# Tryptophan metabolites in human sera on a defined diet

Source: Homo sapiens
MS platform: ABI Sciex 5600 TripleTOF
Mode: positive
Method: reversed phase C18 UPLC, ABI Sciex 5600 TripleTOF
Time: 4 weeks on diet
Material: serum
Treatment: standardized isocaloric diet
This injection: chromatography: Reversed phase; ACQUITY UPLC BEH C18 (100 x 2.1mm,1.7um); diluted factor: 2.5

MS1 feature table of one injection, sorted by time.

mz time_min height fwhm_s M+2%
181.177 15.68 6.4e2 18 -
382.252 15.68 6.0e2 16 -
143.120 15.68 5.8e2 16 -
129.103 15.68 4.8e2 16 -
327.265 15.68 4.6e2 18 -
153.142 15.68 4.5e2 18 -
199.227 15.68 3.7e2 18 -
127.159 15.68 3.6e2 18 -
149.147 15.68 3.4e2 18 -
141.177 15.68 3.2e2 14 -
395.263 15.68 3.0e2 18 -
135.130 15.68 2.9e2 14 -
324.328 15.68 2.8e2 14 -
155.194 15.68 2.6e2 16 -
223.230 15.68 2.5e2 14 -
123.128 15.68 2.4e2 30 -
169.213 15.68 2.3e2 11 -
223.267 15.68 2.3e2 11 -
264.450 15.68 2.1e2 14 -
185.209 15.68 2.0e2 16 -
85.108 15.68 1.8e2 16 -
402.343 15.68 1.7e2 32 -
384.253 15.68 1.4e2 14 -
389.244 15.68 1.4e2 11 -
81.076 15.68 1.2e2 41 -
319.265 15.68 1.0e2 9 -
237.137 15.68 1.0e2 28 -
326.344 15.72 5.6e2 16 -
167.160 15.72 4.8e2 16 -
381.307 15.72 4.4e2 21 -
282.405 15.72 4.1e2 14 -
177.182 15.72 4.1e2 18 -
125.107 15.72 3.4e2 14 -
354.230 15.72 2.8e2 16 -
99.125 15.72 2.6e2 14 -
275.195 15.72 2.3e2 16 -
368.383 15.72 1.9e2 25 -
357.192 15.72 9.9e1 18 -
403.143 15.72 9.9e1 14 -
350.335 15.76 1.9e2 23 -
293.173 15.76 1.0e2 23 -
336.367 15.79 3.9e2 7 -
165.180 15.79 3.1e2 48 -
445.422 15.79 2.8e2 34 -
471.403 15.79 2.4e2 21 -
433.422 15.83 7.1e2 16 -
53.016 15.83 4.3e2 41 -
311.295 15.83 2.2e2 28 -
342.822 15.83 2.1e2 99 -
301.179 15.83 2.0e2 71 -
126.972 15.83 1.9e2 48 -
307.297 15.83 1.9e2 16 -
271.148 15.83 1.6e2 32 -
100.965 15.83 1.5e2 71 -
136.075 15.83 1.4e2 46 -
343.231 15.83 1.0e2 21 -
182.176 15.83 9.5e1 32 -
74.065 15.83 9.0e1 64 -
297.276 15.87 9.5e2 9 -
341.307 15.87 8.1e2 14 -
393.134 15.87 5.6e2 9 -
297.314 15.87 5.3e2 28 -
427.359 15.87 5.3e2 16 -
337.275 15.87 4.8e2 9 -
365.365 15.87 4.1e2 25 -
478.388 15.87 4.1e2 60 -
367.381 15.87 4.1e2 69 -
415.408 15.87 3.8e2 18 -
431.442 15.87 3.6e2 34 -
489.885 15.87 2.8e2 14 -
417.292 15.87 2.1e2 18 -
496.398 15.87 2.1e2 18 -
432.445 15.87 2.0e2 32 -
366.367 15.87 2.0e2 28 -
298.318 15.87 1.9e2 23 -
361.355 15.87 1.5e2 25 -
415.204 15.87 1.5e2 11 -
486.907 15.87 1.1e2 18 -
171.119 15.87 1.1e2 28 -
285.312 15.91 8.9e2 21 -
52.021 15.91 3.8e2 28 -
397.282 15.91 2.9e2 9 -
488.399 15.91 2.3e2 30 -
382.271 15.91 2.1e2 16 -
351.341 15.91 2.0e2 21 -
427.299 15.91 1.7e2 28 -
377.311 15.91 1.4e2 37 -
90.514 15.91 1.3e2 60 -
143.972 15.91 1.2e2 64 -
164.160 15.91 9.8e1 117 -
158.170 15.91 8.5e1 18 -
194.138 15.91 7.8e1 23 -
153.106 15.91 7.2e1 21 -
217.129 15.95 5.0e2 18 -
442.356 15.95 4.0e2 74 -
198.206 15.95 3.8e2 23 -
179.198 15.95 2.9e2 23 -
224.227 15.95 2.9e2 34 -
395.374 15.95 2.7e2 23 -
383.340 15.95 2.2e2 46 -
